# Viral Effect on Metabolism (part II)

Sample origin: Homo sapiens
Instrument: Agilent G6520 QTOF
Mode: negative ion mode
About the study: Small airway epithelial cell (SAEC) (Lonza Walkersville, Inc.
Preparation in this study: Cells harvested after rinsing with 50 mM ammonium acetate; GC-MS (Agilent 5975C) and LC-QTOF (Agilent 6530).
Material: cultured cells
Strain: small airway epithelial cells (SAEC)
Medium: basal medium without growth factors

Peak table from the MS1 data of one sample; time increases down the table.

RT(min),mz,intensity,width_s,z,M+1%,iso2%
14.48,263.038,2.4e3,39,-,-,-
14.48,470.253,1.7e3,40,-,-,-
14.48,460.303,1.3e3,9,-,-,-
14.48,503.272,1.1e3,7,-,-,-
14.50,591.334,1.7e3,40,-,-,-
14.50,244.904,1.5e3,7,-,-,-
14.51,157.123,2.6e3,304,-,-,-
14.51,435.286,2.4e3,33,-,-,-
14.51,325.018,1.6e3,43,-,-,-
14.51,462.278,1.0e3,12,-,-,-
14.53,271.079,1.0e3,29,-,-,-
14.55,487.281,3.1e3,39,-,-,-
14.55,446.244,1.2e3,15,-,-,-
14.55,474.269,1.1e3,6,-,-,-
14.55,253.069,1.0e3,25,-,-,-
14.55,497.273,1.0e3,11,-,-,-
14.56,461.284,2.3e3,9,-,-,-
14.56,220.065,2.0e3,39,-,-,-
14.56,463.286,1.7e3,13,1,40,-
14.56,515.292,1.7e3,40,-,-,-
14.56,291.100,1.6e3,39,-,-,-
14.56,274.053,1.6e3,37,-,-,-
14.56,663.351,1.3e3,39,1,58,-
14.58,488.281,2.1e3,11,-,-,-
14.58,61.989,1.6e3,39,-,-,-
14.58,195.034,1.2e3,52,-,-,-
14.58,637.348,1.1e3,18,-,-,-
14.60,388.127,1.1e3,14,-,-,-
14.61,425.952,1.5e3,26,-,-,-
14.61,230.987,1.3e3,5,-,-,-
14.61,409.977,1.3e3,28,-,-,-
14.66,368.012,2.9e3,21,-,-,-
14.66,679.102,2.9e3,18,-,-,-
14.66,697.075,1.8e3,13,1,33,-
14.66,712.054,1.3e3,16,-,-,-
14.66,727.027,1.1e3,16,-,-,-
14.68,197.055,3.2e3,16,-,-,-
14.68,996.152,2.5e3,11,1,49,42
14.68,199.073,1.9e3,15,-,-,-
14.68,713.050,1.8e3,13,-,-,-
14.68,717.059,1.7e3,20,1,35,-
14.68,1024.142,1.3e3,14,1,48,-
14.68,261.102,1.2e3,9,-,-,-
14.68,331.058,1.1e3,11,-,-,-
14.68,405.967,1.0e3,24,-,-,-
14.68,676.098,1.0e3,8,-,-,-
14.70,1018.135,2.8e3,11,1,48,33
14.70,179.045,2.5e3,16,-,-,-
14.70,146.046,2.2e3,17,-,-,-
14.70,141.065,2.2e3,14,-,-,-
14.70,982.169,2.2e3,9,1,47,-
14.70,986.188,1.9e3,11,1,40,26
14.70,216.098,1.6e3,14,-,-,-
14.70,304.057,1.3e3,10,-,-,-
14.70,1041.099,1.0e3,7,1,84,-
14.71,155.082,3.0e3,17,-,-,-
14.71,181.060,2.6e3,13,-,-,-
14.71,964.205,2.6e3,11,1,43,38
14.71,238.081,2.6e3,17,1,23,-
14.71,143.106,2.4e3,29,-,-,-
14.71,184.109,2.2e3,15,-,-,-
14.71,167.046,2.2e3,17,-,-,-
14.71,127.052,1.9e3,14,-,-,-
14.71,383.985,1.6e3,19,-,-,-
14.71,749.006,1.3e3,15,-,-,-
14.71,680.105,1.1e3,16,1,58,-
14.73,198.087,2.6e3,16,-,-,-
14.73,153.067,2.5e3,13,-,-,-
14.73,262.086,2.0e3,10,-,-,-
14.73,1040.076,1.9e3,8,1,46,-
14.73,185.057,1.9e3,16,-,-,-
14.73,99.057,1.1e3,15,-,-,-
14.75,242.078,2.8e3,18,-,-,-
14.75,310.069,2.0e3,16,-,-,-
14.75,152.535,1.1e3,10,-,-,-
14.75,320.027,1.1e3,15,-,-,-
14.75,171.080,1.1e3,15,-,-,-
14.76,145.062,3.3e3,17,-,-,-
14.76,367.017,2.6e3,20,-,-,-
14.76,733.033,2.4e3,19,1,30,-
14.76,231.042,1.2e3,13,-,-,-
14.78,696.079,2.0e3,16,-,-,-
14.78,347.037,1.5e3,9,-,-,-
14.78,488.961,1.1e3,20,-,-,-
14.80,193.054,2.7e3,224,1,22,-
14.80,304.056,1.2e3,14,-,-,-
14.80,382.991,1.1e3,17,-,-,-
14.85,372.021,1.9e3,25,-,-,-
14.86,379.093,1.5e3,34,-,-,-
14.86,388.980,1.2e3,6,-,-,-
14.86,352.044,1.1e3,7,-,-,-
14.86,192.071,1.0e3,15,-,-,-
14.86,331.061,1.0e3,12,-,-,-
14.90,171.138,1.8e3,83,-,-,-
14.90,513.286,1.1e3,9,-,-,-
14.90,261.124,1.1e3,10,-,-,-
14.91,463.285,1.8e3,15,-,-,-
14.93,461.286,2.4e3,57,-,-,-
14.93,155.947,1.3e3,15,-,-,-
14.93,540.309,1.1e3,40,-,-,-
14.93,472.257,1.0e3,22,-,-,-
14.93,477.322,1.0e3,29,-,-,-
14.95,206.074,2.5e3,10,-,-,-
14.95,514.299,2.4e3,42,-,-,-
14.95,503.276,1.3e3,14,-,-,-
14.95,652.157,1.1e3,6,-,-,-
14.95,755.456,1.1e3,64,-,-,-
14.95,339.031,1.1e3,16,-,-,-
14.95,334.142,1.1e3,9,-,-,-
14.95,413.157,1.1e3,11,-,-,-
14.96,487.281,3.0e3,43,-,-,-
14.96,489.278,2.6e3,49,1,41,-
14.96,263.041,1.6e3,9,-,-,-
14.96,418.252,1.4e3,39,-,-,-
14.98,173.034,3.6e3,12,-,-,-
14.98,488.282,1.6e3,33,-,-,-
14.98,368.060,1.4e3,6,-,-,-
14.98,471.264,1.3e3,16,-,-,-
15.00,475.300,1.3e3,15,-,-,-
15.00,797.396,1.1e3,9,-,-,-
15.00,462.278,1.0e3,35,-,-,-
15.01,438.966,2.0e3,16,-,-,-
15.01,423.027,1.3e3,8,-,-,-
15.05,450.311,1.3e3,42,-,-,-
15.05,637.345,1.1e3,35,-,-,-
15.06,471.260,1.5e3,16,-,-,-
15.08,291.101,1.6e3,29,-,-,-
15.08,470.254,1.5e3,42,-,-,-
15.08,663.358,1.4e3,12,-,-,-
15.08,255.026,1.4e3,22,-,-,-
15.08,309.082,1.3e3,12,-,-,-
15.08,318.147,1.2e3,51,-,-,-
15.08,460.302,1.1e3,26,-,-,-
15.10,448.268,1.5e3,38,-,-,-
15.10,609.354,1.4e3,85,-,-,-
15.10,351.092,1.1e3,24,-,-,-
15.10,497.274,1.1e3,38,-,-,-
15.10,662.372,1.1e3,36,-,-,-
15.11,220.065,1.5e3,33,-,-,-
15.13,232.924,3.0e3,48,-,-,-
15.13,174.059,2.3e3,30,-,-,-
15.13,513.287,1.6e3,24,-,-,-
15.13,517.280,1.2e3,18,-,-,-
15.13,155.948,1.2e3,12,-,-,-
15.15,461.289,2.1e3,11,-,-,-
15.15,388.970,1.7e3,20,-,-,-
15.15,61.989,1.5e3,18,-,-,-
15.15,271.019,1.5e3,9,-,-,-
15.15,347.210,1.5e3,35,-,-,-
15.15,180.989,1.4e3,27,-,-,-
15.16,263.038,1.6e3,13,-,-,-
15.16,205.052,1.3e3,11,-,-,-
15.16,271.080,1.1e3,21,-,-,-
15.18,338.085,2.8e3,10,1,21,-
15.18,515.291,1.8e3,44,-,-,-
15.18,209.068,1.6e3,51,-,-,-
15.18,463.280,1.6e3,17,-,-,-
15.18,236.861,1.5e3,61,-,-,-
15.18,280.984,1.5e3,98,-,-,-
15.18,275.105,1.4e3,51,-,-,-
15.18,503.277,1.2e3,11,-,-,-
15.20,188.939,3.2e3,58,-,-,-
15.20,260.881,1.4e3,32,-,-,-
15.20,244.905,1.1e3,54,-,-,-
15.21,459.310,3.2e3,62,-,-,-
15.21,196.995,1.7e3,35,-,-,-
15.21,260.107,1.1e3,11,-,-,-
15.21,297.199,1.0e3,18,-,-,-
15.23,365.232,1.7e3,36,-,-,-
15.23,263.036,1.5e3,11,-,-,-
15.23,209.067,1.5e3,9,-,-,-
15.23,338.972,1.0e3,19,-,-,-
15.25,202.054,2.1e3,27,-,-,-
15.25,274.053,1.5e3,22,-,-,-
15.25,245.110,1.5e3,7,-,-,-
15.25,472.251,1.3e3,46,-,-,-
15.26,447.273,3.0e3,477,-,-,-
15.28,235.181,1.4e3,83,-,-,-
15.28,217.090,1.4e3,7,-,-,-
15.28,156.948,1.1e3,15,-,-,-
15.30,366.986,2.1e3,11,-,-,-
15.30,203.067,1.5e3,22,-,-,-
15.30,475.297,1.4e3,40,-,-,-
15.30,330.986,1.1e3,15,-,-,-
15.30,445.284,1.1e3,18,-,-,-
15.30,663.352,1.0e3,23,-,-,-
15.31,366.991,2.0e3,13,-,-,-
15.31,156.952,1.3e3,11,-,-,-
15.31,192.068,1.2e3,41,-,-,-
15.31,262.078,1.2e3,19,-,-,-
15.31,345.020,1.0e3,7,-,-,-
15.33,351.011,3.1e3,12,-,-,-
15.33,313.052,2.2e3,14,-,-,-
15.33,132.996,1.6e3,89,-,-,-
15.33,325.173,1.5e3,13,-,-,-
15.33,471.265,1.2e3,6,-,-,-
15.35,261.127,1.2e3,38,-,-,-
15.36,174.956,1.8e3,48,-,-,-
15.36,325.170,1.2e3,21,-,-,-
15.36,293.114,1.1e3,13,-,-,-
